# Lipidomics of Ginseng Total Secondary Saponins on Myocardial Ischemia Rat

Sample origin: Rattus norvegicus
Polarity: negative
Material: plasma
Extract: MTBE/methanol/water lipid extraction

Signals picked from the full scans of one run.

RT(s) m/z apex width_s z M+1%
723 833.498 4.5e3 8 - -
723 951.526 2.7e3 5 - -
723 441.767 2.1e3 4 - -
723 857.865 1.0e3 5 - -
724 870.587 2.6e3 5 - -
724 568.363 1.2e3 10 - -
724 763.539 8.0e2 5 - -
725 910.523 3.1e3 7 - -
725 927.519 3.0e3 10 - -
725 826.764 1.4e3 7 - -
725 827.445 1.2e3 7 - -
728 934.523 4.7e3 10 - -
729 851.393 3.9e3 3 - -
729 851.463 3.7e3 7 1 27
729 851.420 3.4e3 3 - -
729 851.692 3.3e3 7 - -
729 850.843 2.9e3 5 3 94
729 851.411 2.8e3 3 3 90
729 850.302 2.7e3 5 2 117
729 850.895 2.6e3 4 2 97
729 850.815 2.4e3 5 2 100
729 850.881 2.3e3 12 3 77
729 850.852 2.3e3 6 3 119
729 850.179 2.1e3 4 - -
729 851.386 2.0e3 9 3 138
729 850.930 2.0e3 4 3 97
729 838.594 1.9e3 7 - -
729 851.358 1.9e3 5 3 157
729 850.258 1.9e3 6 2 167
729 850.957 1.8e3 5 - -
729 850.191 1.8e3 8 - -
729 850.165 1.8e3 9 - -
729 851.141 1.6e3 7 - -
729 850.217 1.5e3 4 - -
730 747.303 2.7e3 5 2 79
730 851.429 2.7e3 7 - -
730 610.418 2.6e3 7 - -
730 850.781 2.3e3 9 - -
730 850.836 2.0e3 8 3 132
730 747.849 2.0e3 5 - -
730 851.201 1.9e3 5 2 125
730 747.968 1.9e3 4 2 114
730 747.275 1.7e3 4 2 144
730 851.150 1.6e3 6 - -
730 851.227 1.6e3 7 - -
730 747.167 1.4e3 7 - -
731 738.508 5.1e3 5 - -
731 748.611 4.4e3 6 - -
731 786.578 3.1e3 7 - -
731 748.494 2.8e3 5 - -
731 747.206 2.5e3 7 2 134
731 747.867 2.5e3 5 - -
731 747.825 2.2e3 5 - -
731 747.260 2.1e3 5 2 132
731 747.190 2.1e3 5 - -
731 747.313 2.1e3 6 2 117
731 747.805 2.0e3 4 - -
731 747.327 2.0e3 5 2 96
731 747.241 1.9e3 7 - -
731 747.914 1.8e3 5 2 80
731 747.294 1.8e3 6 2 142
731 747.266 1.7e3 4 - -
731 747.114 1.6e3 4 - -
731 747.907 1.5e3 4 2 93
731 747.894 1.5e3 6 - -
731 849.868 1.4e3 5 - -
731 850.046 1.3e3 13 - -
731 850.011 1.3e3 6 3 170
731 748.362 1.0e3 7 3 131
732 869.557 3.9e3 6 - -
732 838.561 2.6e3 7 - -
732 747.792 2.2e3 4 - -
732 747.974 1.6e3 4 2 134
732 747.226 1.4e3 5 - -
732 852.508 1.2e3 7 - -
733 741.497 6.8e3 5 - -
733 831.528 4.4e3 8 - -
733 791.491 4.3e3 4 - -
734 716.475 6.1e3 7 - -
734 809.519 4.3e3 5 - -
735 426.288 5.7e3 7 - -
736 910.520 6.0e3 4 1 27
736 826.762 5.2e3 4 - -
736 870.587 3.7e3 6 - -
737 826.333 6.3e3 4 3 155
738 885.766 6.1e3 4 - -
738 886.450 6.1e3 5 - -
738 885.818 5.7e3 5 - -
738 885.841 3.9e3 4 2 138
739 886.650 5.7e3 3 - -
739 886.462 5.7e3 6 - -
739 834.566 5.2e3 6 1 57
739 885.245 4.6e3 4 2 122
740 802.346 4.9e3 7 3 126
740 802.221 4.3e3 6 2 115
740 802.240 4.0e3 5 2 78
740 803.695 3.9e3 6 - -
740 802.782 3.8e3 5 - -
740 802.192 3.7e3 6 2 150
740 802.772 3.6e3 8 - -
740 803.882 3.2e3 5 - -
740 802.846 2.6e3 7 - -
740 885.058 2.3e3 6 - -
741 802.284 3.3e3 6 2 79
741 802.129 2.2e3 7 - -
741 802.165 2.2e3 4 - -
741 801.935 2.0e3 7 3 180
742 430.775 6.6e3 4 - -
742 802.337 4.5e3 5 3 165
742 802.799 4.2e3 5 - -
742 802.078 3.3e3 5 3 195
742 803.685 3.2e3 4 - -
742 802.229 2.7e3 6 2 148
742 803.904 2.6e3 5 - -
742 802.893 1.9e3 7 - -
743 803.621 5.3e3 7 1 47
743 803.458 2.7e3 4 - -
743 803.757 2.4e3 5 - -
744 414.293 6.6e3 5 - -
744 829.628 2.6e3 7 - -
744 802.068 2.4e3 6 - -
745 820.541 3.4e3 5 - -
745 828.362 1.8e3 4 3 153
746 860.518 3.3e3 5 - -
747 443.783 4.7e3 5 - -
747 866.593 4.2e3 9 - -
747 627.409 2.9e3 10 - -
748 602.388 2.8e3 8 - -
748 939.642 2.1e3 9 - -
749 878.809 4.4e3 6 2 57
749 762.566 4.0e3 5 - -
749 406.290 3.2e3 6 - -
749 878.931 2.9e3 4 2 83
749 878.893 2.5e3 6 2 110
749 878.943 2.5e3 5 2 111
749 879.018 2.3e3 6 3 83
749 878.225 2.3e3 7 1 81
749 879.172 2.2e3 4 3 196
749 878.996 1.5e3 4 3 166
749 879.165 1.4e3 6 3 249
749 879.949 1.3e3 4 - -
750 899.566 5.3e3 8 - -
750 878.838 3.3e3 4 2 58
750 878.798 3.2e3 4 2 75
750 879.498 3.2e3 4 - -
750 878.257 2.6e3 4 2 167
750 879.203 2.3e3 4 3 222
750 879.759 2.3e3 5 - -
750 878.922 2.1e3 5 3 90
750 879.004 2.0e3 4 3 94
750 878.912 2.0e3 4 3 96
750 879.370 1.7e3 6 3 176
750 879.221 1.6e3 4 2 125
751 936.552 6.3e3 5 - -
751 884.564 5.9e3 5 - -
751 962.555 4.5e3 4 - -
751 509.298 4.3e3 8 - -
751 408.288 4.1e3 4 - -
751 677.497 2.7e3 7 - -
752 875.565 3.5e3 4 - -
753 803.197 5.5e3 4 - -
753 867.598 1.9e3 8 - -
755 837.550 6.8e3 4 - -
755 822.572 4.6e3 15 - -
755 402.293 4.3e3 5 - -
756 854.296 4.1e3 5 - -
757 854.303 6.5e3 3 2 119
757 854.849 6.3e3 7 - -
757 855.450 6.2e3 4 - -
757 854.930 6.0e3 4 2 83
757 855.424 5.9e3 5 - -
757 854.913 5.8e3 4 3 91
757 854.878 5.5e3 6 3 101
757 854.895 5.4e3 4 3 97
757 893.601 5.3e3 4 - -
757 854.263 5.1e3 5 2 167
757 854.312 4.9e3 5 2 132
757 854.331 4.9e3 5 2 145
757 854.231 4.5e3 5 - -
757 854.218 4.4e3 4 - -
757 855.284 4.3e3 8 2 92
757 854.323 4.3e3 4 2 167
757 854.983 4.3e3 4 - -
757 938.554 4.3e3 7 - -
757 855.371 4.3e3 4 - -
757 855.160 4.0e3 5 3 230
757 854.190 3.1e3 7 - -
759 724.529 5.5e3 9 - -
760 830.912 5.0e3 9 - -
760 831.701 4.7e3 6 - -
760 830.238 3.9e3 8 - -
760 830.965 3.4e3 5 2 138
760 830.255 3.0e3 8 - -
761 831.692 6.9e3 6 - -
761 830.330 6.8e3 4 2 76
761 830.280 6.6e3 6 3 222
761 830.821 6.6e3 6 1 59
761 831.493 6.3e3 8 - -
761 830.296 6.1e3 6 2 104
761 830.262 6.0e3 3 2 139
761 830.796 5.8e3 6 - -
761 831.443 4.9e3 4 - -
761 831.718 4.9e3 7 2 52
761 830.870 4.8e3 5 - -
761 830.338 4.7e3 7 2 104
761 830.829 4.7e3 6 - -
761 830.221 4.7e3 7 - -
761 830.862 4.5e3 5 - -
761 830.887 4.5e3 6 - -
761 830.138 4.5e3 4 3 242
761 830.879 4.3e3 7 - -
761 830.204 4.0e3 6 - -
761 830.920 3.9e3 5 2 113
761 831.728 3.8e3 7 2 67
761 830.164 3.5e3 7 - -
761 830.196 3.2e3 8 - -
761 830.929 3.2e3 6 2 140
761 831.136 3.1e3 5 3 177
761 830.125 3.1e3 5 - -
761 830.171 3.1e3 4 - -
761 829.908 3.0e3 5 3 161
761 830.982 2.9e3 8 - -
761 830.179 2.7e3 6 - -
761 830.055 2.6e3 7 - -
761 830.973 2.6e3 6 - -
761 831.008 2.5e3 5 - -
761 830.083 2.4e3 7 - -
761 830.035 2.3e3 8 - -
761 829.731 1.7e3 7 - -
762 830.026 2.7e3 8 3 227
762 830.106 2.6e3 7 - -
762 829.979 2.5e3 6 3 214
763 415.291 6.3e3 4 - -
763 831.449 3.4e3 8 3 113
763 831.322 1.9e3 6 - -
764 834.527 4.8e3 6 - -
764 831.433 3.2e3 5 - -
764 789.547 2.6e3 6 - -
765 914.553 5.6e3 10 1 70
765 888.551 5.2e3 9 - -
765 879.661 2.9e3 5 - -
765 830.146 2.8e3 6 - -
765 857.687 1.5e3 6 - -
766 864.613 6.9e3 9 1 40
766 915.572 3.9e3 6 - -
766 802.539 3.0e3 7 - -
766 906.583 2.9e3 5 - -
766 870.579 2.3e3 8 - -
767 810.527 5.6e3 5 - -
767 966.568 3.5e3 7 - -
767 914.571 1.8e3 7 - -
767 833.576 1.7e3 4 - -
768 856.530 3.2e3 5 - -
768 856.725 1.8e3 4 - -
769 873.671 5.9e3 6 1 52
769 852.578 4.7e3 7 - -
770 834.578 7.1e3 6 1 52
770 861.599 5.6e3 5 - -
770 422.304 5.4e3 4 - -
770 792.555 3.3e3 11 - -
771 893.647 4.8e3 4 - -
771 870.548 4.1e3 5 1 58
771 830.570 4.0e3 11 - -
771 849.577 1.6e3 4 - -
773 870.625 5.6e3 8 - -
773 866.548 2.8e3 7 - -
774 829.581 4.5e3 7 - -
774 939.643 4.3e3 8 - -
774 807.556 3.1e3 5 - -
774 751.528 2.3e3 5 - -
774 807.665 1.8e3 5 - -
775 968.583 3.9e3 9 - -
776 794.572 7.0e3 6 - -
776 890.567 6.7e3 8 - -
776 832.396 2.7e3 4 3 131
776 832.844 2.0e3 4 - -
776 832.256 1.9e3 9 - -
777 833.658 4.0e3 6 - -
777 832.379 3.5e3 6 3 127
777 832.314 2.1e3 7 2 72
777 855.961 2.0e3 7 - -
777 856.004 1.6e3 5 2 128
778 842.629 3.5e3 14 - -
778 856.802 2.8e3 9 - -
778 836.568 2.6e3 9 - -
778 855.892 2.3e3 5 - -
778 856.864 1.8e3 15 - -
779 856.595 6.9e3 16 - -
779 894.673 6.5e3 6 - -
779 892.644 6.0e3 5 - -
779 856.702 5.7e3 5 - -
779 429.311 4.9e3 6 - -
779 855.923 3.1e3 5 - -
779 832.858 1.7e3 14 - -
779 855.401 1.7e3 5 - -
779 856.482 1.5e3 5 3 147
780 848.596 6.5e3 8 - -
780 769.624 5.3e3 7 - -
780 991.637 5.0e3 5 - -
780 887.604 3.8e3 5 - -
780 713.441 1.5e3 17 - -
781 941.641 5.7e3 5 - -
781 875.614 4.0e3 7 - -
782 800.626 4.4e3 5 - -
782 827.645 3.6e3 5 - -
783 737.558 5.2e3 7 - -
783 754.577 3.8e3 5 - -
783 805.645 3.7e3 4 1 77
783 971.664 2.8e3 5 - -
783 861.549 2.1e3 14 - -
783 427.798 1.4e3 4 - -
783 713.501 1.1e3 14 - -
784 867.633 5.4e3 12 - -
784 770.572 3.7e3 8 - -
784 742.501 3.1e3 11 - -
784 896.640 3.1e3 9 - -
784 821.567 2.8e3 14 - -
785 870.549 5.2e3 13 - -
785 847.568 5.2e3 10 - -
785 849.671 4.0e3 7 - -
785 865.659 2.7e3 9 - -
785 841.572 2.3e3 4 - -
785 914.608 2.2e3 9 - -
785 816.532 1.8e3 8 - -
785 413.279 1.6e3 7 - -
786 816.613 3.8e3 5 1 59
786 792.533 3.4e3 13 - -
786 950.675 3.0e3 24 - -
786 914.552 2.6e3 12 - -
786 819.551 2.0e3 13 - -
787 888.678 4.7e3 5 - -
787 898.655 3.9e3 4 - -
787 936.633 3.4e3 9 - -
787 887.555 2.3e3 13 - -
787 913.555 1.1e3 9 - -
788 421.835 2.6e3 4 - -
788 871.552 2.6e3 15 - -
788 891.588 2.4e3 7 - -
788 842.674 1.6e3 4 - -
789 783.640 5.3e3 7 - -
789 979.636 5.0e3 7 - -
789 828.579 4.2e3 8 - -
789 882.671 3.9e3 4 - -
789 923.583 2.7e3 14 - -
789 894.548 2.6e3 12 - -
791 698.418 1.5e3 7 - -
791 920.607 1.4e3 4 - -
792 928.625 6.4e3 4 - -
792 850.611 5.2e3 4 - -
792 780.580 4.1e3 4 - -
792 877.629 3.7e3 11 - -
792 713.457 1.9e3 8 - -
792 865.569 1.6e3 12 - -
793 940.646 3.5e3 24 - -
793 848.580 2.5e3 18 - -
794 926.641 2.8e3 11 - -
794 863.685 2.3e3 5 - -
795 858.022 4.4e3 6 3 84
795 857.345 3.7e3 6 2 166
795 857.198 3.5e3 9 3 198
795 858.238 3.3e3 6 3 189
795 857.277 2.8e3 5 - -
795 858.120 2.7e3 6 3 106
795 858.407 2.5e3 7 2 96
795 857.249 2.4e3 9 - -
796 901.703 6.9e3 5 - -
796 857.883 6.3e3 6 2 60
796 858.806 5.8e3 6 - -
796 858.779 5.4e3 7 - -
796 857.904 5.3e3 7 2 63
796 858.557 5.3e3 9 1 48
796 917.629 5.1e3 9 - -
796 857.932 4.9e3 6 2 61
796 857.997 4.8e3 5 2 99
796 857.409 4.8e3 5 2 111
796 915.617 4.5e3 6 1 67
796 857.942 4.1e3 7 2 69
796 858.530 4.0e3 7 3 91
796 858.078 4.0e3 6 2 165
796 858.068 3.8e3 5 3 90
796 858.266 3.7e3 5 3 233
796 857.385 3.5e3 5 2 132
796 610.418 3.5e3 9 - -
796 857.308 3.3e3 5 - -
796 857.331 3.3e3 7 1 68
796 858.047 3.2e3 7 3 118
796 858.097 3.2e3 6 3 94
796 858.346 3.1e3 7 2 123
796 858.223 3.0e3 7 3 166
796 858.283 3.0e3 6 - -
796 857.222 3.0e3 6 - -
796 717.479 2.8e3 19 - -
796 858.495 2.7e3 9 3 127
796 826.537 2.7e3 10 - -
796 857.055 2.6e3 5 3 132
796 858.925 2.4e3 5 - -
796 858.110 2.3e3 4 3 122
796 858.210 2.3e3 8 3 198
796 857.267 2.2e3 5 - -
796 857.164 2.1e3 4 - -
